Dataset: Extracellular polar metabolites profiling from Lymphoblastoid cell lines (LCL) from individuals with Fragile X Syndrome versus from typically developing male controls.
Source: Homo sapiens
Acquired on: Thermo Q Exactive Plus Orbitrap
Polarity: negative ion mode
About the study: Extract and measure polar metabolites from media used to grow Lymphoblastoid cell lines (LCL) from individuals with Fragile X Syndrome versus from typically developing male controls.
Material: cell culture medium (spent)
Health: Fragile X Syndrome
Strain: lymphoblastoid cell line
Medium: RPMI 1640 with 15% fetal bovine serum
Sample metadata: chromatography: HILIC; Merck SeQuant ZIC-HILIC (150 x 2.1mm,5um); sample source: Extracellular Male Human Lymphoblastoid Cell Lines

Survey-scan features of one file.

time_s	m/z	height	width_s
247	214.109	6.7e4	42
247	194.056	6.6e4	16
247	123.066	6.3e4	38
247	220.083	6.3e4	7
247	252.088	6.2e4	20
247	199.081	6.2e4	13
247	142.050	6.1e4	29
247	137.054	6.0e4	25
247	153.066	6.0e4	35
247	217.084	5.9e4	17
247	215.104	5.9e4	29
247	119.048	5.9e4	16
247	242.068	5.7e4	4
247	124.058	5.6e4	20
247	231.088	5.1e4	7
247	175.025	5.1e4	10
247	113.023	5.0e4	42
247	158.126	4.8e4	20
247	221.067	4.7e4	4
247	229.073	4.5e4	14
247	173.065	4.4e4	6
247	182.056	4.2e4	13
247	256.120	4.0e4	6
248	103.998	7.1e4	80
248	124.014	5.5e4	29
248	125.071	5.4e4	68
248	107.060	5.1e4	7
248	127.014	4.8e4	13
249	227.997	1.6e5	14
250	76.003	2.6e5	13
250	94.003	2.5e5	27
250	115.014	1.4e5	19
250	98.035	1.2e5	40
250	97.003	1.1e5	26
250	290.105	8.4e4	23
250	93.044	8.4e4	27
250	116.034	8.3e4	46
250	100.998	8.3e4	19
250	109.003	7.6e4	16
250	126.030	7.5e4	32
250	119.035	7.4e4	32
250	178.072	7.3e4	26
250	84.019	7.3e4	26
250	168.040	6.6e4	20
250	141.029	6.5e4	28
250	164.057	6.5e4	10
250	139.061	6.0e4	13
250	180.041	5.8e4	6
250	83.032	5.7e4	9
250	155.045	5.5e4	38
250	94.037	5.4e4	90
250	148.070	5.1e4	12
250	84.044	4.8e4	6
250	192.911	4.6e4	6
251	112.998	6.3e4	42
251	189.089	5.9e4	35
251	115.919	4.8e4	48
251	219.175	4.4e4	9
251	404.165	4.3e4	39
253	333.091	8.6e4	30
254	238.870	4.7e4	10
254	226.092	4.6e4	7
254	355.074	4.4e4	26
256	134.060	3.7e5	19
256	136.998	9.0e4	23
256	108.044	6.6e4	56
256	92.049	6.0e4	9
256	122.054	6.0e4	49
256	208.062	5.3e4	9
256	206.068	4.8e4	14
256	124.039	4.8e4	7
256	277.018	1.6e5	10
257	249.063	2.4e5	14
257	157.076	9.1e4	32
257	433.017	8.6e4	13
257	192.048	6.2e4	30
257	102.055	5.1e4	20
257	176.093	4.9e4	10
257	168.066	4.5e4	7
258	143.915	5.5e4	61
258	71.012	5.1e4	22
260	342.598	1.1e5	55
260	158.081	7.8e4	22
260	125.071	6.7e4	14
260	389.091	6.0e4	21
260	271.095	5.7e4	13
260	221.104	5.6e4	35
260	72.992	4.9e4	7
260	254.116	4.3e4	4
261	179.057	7.1e4	10
261	199.098	6.0e4	17
261	112.003	5.7e4	20
261	135.944	4.4e4	17
261	194.056	4.0e4	7
263	89.013	2.5e5	14
263	229.084	1.4e5	16
263	104.024	1.3e5	29
263	108.032	1.1e5	43
263	84.027	9.8e4	12
263	212.057	9.1e4	64
263	106.036	8.6e4	19
263	151.070	7.4e4	10
263	119.035	6.6e4	10
263	216.052	6.1e4	27
263	113.023	6.0e4	10
263	219.175	4.6e4	9
263	233.068	4.4e4	4
263	395.066	4.6e4	58
264	217.108	1.4e5	39
264	72.008	5.0e4	6
264	463.085	4.1e4	10
269	373.084	2.2e5	42
269	117.019	2.2e5	6
269	100.003	8.8e4	72
269	192.077	7.7e4	26
269	208.062	6.9e4	14
269	84.044	6.5e4	6
269	137.054	6.2e4	9
269	400.054	4.4e4	23
270	220.107	1.0e5	7
270	319.030	9.8e4	26
270	240.084	9.0e4	16
270	195.033	4.7e4	7
270	320.101	4.1e4	32
270	344.025	8.2e4	27
270	478.982	6.8e4	29
271	88.039	2.5e5	40
271	146.081	1.1e5	24
271	136.891	7.7e4	98
271	282.102	4.2e4	7
272	407.037	8.8e4	29
273	437.214	8.9e4	20
273	215.049	8.9e4	16
273	725.194	7.3e4	26
273	188.082	5.3e4	6
273	194.045	4.6e4	10
273	141.029	4.4e4	7
273	228.100	4.3e4	7
273	307.098	9.1e4	28
273	422.003	8.6e4	24
273	408.106	8.0e4	28
274	84.950	2.5e5	16
274	121.059	7.0e4	7
274	124.039	4.5e4	11
274	121.003	4.2e4	7
275	477.983	4.7e4	23
275	231.141	4.1e4	29
276	137.071	2.7e5	36
276	117.019	2.4e5	9
276	107.036	2.2e5	14
276	115.029	1.4e5	23
276	172.051	1.2e5	13
276	232.084	1.2e5	6
276	244.084	1.2e5	3
276	151.006	1.1e5	47
276	147.055	1.0e5	10
276	218.068	9.9e4	6
276	222.078	9.8e4	3
276	212.057	9.8e4	7
276	240.100	9.6e4	3
276	305.097	9.5e4	26
276	174.041	9.0e4	7
276	122.024	9.0e4	16
276	135.038	8.7e4	21
276	231.100	8.1e4	4
276	108.044	8.1e4	10
276	122.054	7.7e4	6
276	119.035	7.3e4	6
276	234.099	7.0e4	4
276	186.041	7.0e4	9
276	226.084	6.8e4	4
276	280.095	5.7e4	4
276	229.072	5.4e4	4
276	123.066	5.4e4	6
276	288.109	5.2e4	16
276	351.076	5.1e4	55
276	131.060	5.0e4	7
276	256.094	4.9e4	26
276	236.094	4.7e4	7
276	255.114	4.6e4	55
276	158.060	4.5e4	7
276	243.088	4.2e4	4
276	526.223	5.2e4	21
277	307.094	1.1e5	32
277	307.127	7.3e4	11
277	71.012	5.0e4	7
277	475.982	5.0e4	29
277	321.081	4.1e4	24
277	351.102	3.1e5	31
277	435.063	1.9e5	13
277	570.213	6.8e4	21
277	437.060	5.9e4	15
277	476.981	5.2e4	27
279	703.212	3.2e5	23
279	281.099	3.1e5	29
279	452.030	2.8e5	30
279	322.077	1.1e5	27
279	265.075	1.1e5	23
279	233.093	1.0e5	32
279	449.033	6.0e4	30
279	94.037	5.8e4	13
279	218.092	5.2e4	6
279	302.065	5.1e4	8
279	309.118	2.4e5	33
280	243.081	2.3e5	23
280	112.998	6.8e4	14
280	138.018	5.7e4	26
280	158.126	4.9e4	13
280	296.100	6.4e4	23
281	176.071	1.3e5	44
281	329.094	8.8e4	36
281	247.072	6.1e4	32
281	76.778	5.1e4	13
281	146.024	5.0e4	13
281	96.968	4.1e4	6
282	453.024	6.3e4	29
283	518.127	1.2e5	11
283	185.111	8.5e4	36
283	184.960	8.3e4	188
283	144.102	7.6e4	13
283	160.070	6.9e4	16
283	414.098	6.4e4	20
283	125.071	6.1e4	7
283	261.106	5.4e4	27
283	231.006	4.6e4	6
283	323.107	9.2e4	27
283	687.201	7.4e4	55
284	144.065	3.2e5	9
284	89.013	2.5e5	27
284	117.020	2.0e5	11
284	224.094	1.4e5	8
284	143.035	1.2e5	27
284	307.131	1.2e5	30
284	131.043	1.1e5	7
284	144.019	1.0e5	27
284	218.068	9.8e4	26
284	119.043	9.7e4	27
284	154.061	9.4e4	53
284	217.072	9.1e4	34
284	121.059	9.0e4	16
284	190.061	8.0e4	16
284	253.121	8.0e4	4
284	106.036	7.7e4	10
284	146.046	7.4e4	13
284	219.088	6.6e4	6
284	214.109	6.3e4	20
284	220.083	6.1e4	16
284	192.048	5.8e4	33
284	151.070	5.7e4	9
284	137.054	5.3e4	6
284	189.089	5.0e4	6
284	84.019	4.9e4	9
284	194.056	4.8e4	6
284	284.127	4.4e4	6
284	110.071	4.4e4	6
284	270.100	4.0e4	3
286	135.044	1.6e5	21
286	169.061	1.6e5	19
286	163.039	1.1e5	20
286	96.044	5.3e4	24
287	615.232	6.1e4	29
287	197.075	5.3e4	6
289	196.028	1.6e5	16
289	226.035	1.1e5	15
289	164.057	9.0e4	26
289	141.029	5.7e4	17
289	124.039	4.4e4	6
289	254.079	4.0e4	4
290	130.050	1.2e5	33
291	148.062	1.2e5	26
291	115.014	1.2e5	19
291	94.040	1.1e5	17
291	132.039	1.0e5	29
291	162.055	9.9e4	55
291	119.035	8.0e4	20
291	211.976	7.8e4	10
291	126.018	7.3e4	26
291	216.052	5.4e4	11
291	199.081	4.8e4	13
291	176.065	4.7e4	6
293	342.097	2.5e5	89
293	136.890	1.2e5	20
293	176.057	1.0e5	26
293	172.051	8.4e4	19
293	212.057	7.3e4	9
293	122.054	7.2e4	13
293	108.044	6.3e4	16
293	192.077	6.2e4	6
293	134.912	5.9e4	17
293	217.091	5.8e4	11
293	180.041	5.4e4	14
293	109.076	5.3e4	16
293	107.060	5.2e4	14
293	208.062	5.0e4	7
294	134.893	3.1e5	68
294	116.070	1.3e5	21
294	102.055	1.2e5	30
294	243.062	8.8e4	14
294	319.598	5.5e4	52
294	73.016	4.5e4	6
294	94.037	4.4e4	7
295	607.224	4.9e4	30
296	117.019	2.0e5	4
296	306.058	1.5e5	13
296	196.902	4.9e4	14
296	279.084	4.5e4	15
297	263.023	2.1e5	14
297	195.905	2.1e5	20
297	272.883	1.3e5	21
297	126.055	6.3e4	27
299	100.932	1.8e5	11
299	115.919	1.6e5	13
299	144.029	1.3e5	24
299	238.870	7.4e4	19
299	234.872	6.1e4	19
299	72.008	5.2e4	19
299	316.013	6.1e4	16
300	147.044	2.7e5	14
300	308.074	1.3e5	10
300	150.022	9.1e4	10
300	238.002	9.1e4	13
300	146.024	5.7e4	9
300	281.992	5.6e4	7
300	159.893	4.9e4	9
300	410.157	4.5e4	7
300	263.997	4.3e4	7
300	385.071	4.2e4	11
300	236.056	5.4e4	19
301	107.037	1.6e5	9
301	151.061	1.5e5	34
301	170.046	1.4e5	9
301	187.073	1.3e5	24
301	146.046	9.9e4	9
301	84.027	9.2e4	34
301	160.070	8.3e4	6
301	187.081	7.4e4	26
301	121.059	7.1e4	6
301	112.998	6.4e4	16
301	213.185	6.3e4	14
301	123.066	6.3e4	23
301	207.088	6.0e4	11
301	80.010	5.9e4	13
301	92.013	5.8e4	6
301	137.023	5.6e4	6
301	182.056	5.5e4	6
301	123.044	5.3e4	20
301	300.040	4.9e4	16
301	194.056	4.4e4	7
301	226.092	4.4e4	7
301	228.052	4.3e4	4
301	221.068	4.0e4	4
303	249.049	1.6e5	13
303	136.998	9.5e4	44
303	351.133	8.9e4	13
303	143.915	6.7e4	17
303	77.968	5.7e4	7
303	256.028	4.7e4	14
304	245.078	2.5e5	14
304	172.957	1.0e5	13
304	215.093	1.0e5	27
304	240.871	9.5e4	19
304	212.057	9.3e4	6
304	174.041	7.6e4	7
304	237.871	7.4e4	17
304	249.948	5.6e4	13
304	243.088	5.0e4	4
306	179.057	1.2e5	27
306	118.926	9.9e4	23
306	220.083	7.1e4	4
306	93.044	7.1e4	9
306	162.892	6.6e4	30
306	134.054	6.1e4	6
306	201.041	5.5e4	6
306	253.144	5.4e4	4
306	221.068	5.1e4	4
306	192.077	5.0e4	7
306	233.104	4.9e4	4
306	235.083	4.9e4	6
306	299.126	4.6e4	4
306	283.131	4.5e4	4
306	247.094	4.2e4	4
306	306.111	4.1e4	4
306	292.140	4.1e4	23
307	95.979	1.6e5	40
307	270.975	1.5e5	9
307	288.986	1.0e5	7
307	239.871	4.9e4	11
307	244.985	4.4e4	4
307	322.142	4.0e4	4
309	89.015	2.8e5	10
309	189.057	1.7e5	10
309	228.931	9.0e4	10
309	236.124	4.5e4	4
310	266.116	1.3e5	4
310	278.116	1.2e5	4
310	258.100	9.4e4	6
310	238.109	8.4e4	6
310	290.116	7.9e4	4
310	309.122	7.7e4	4
310	281.116	7.3e4	6
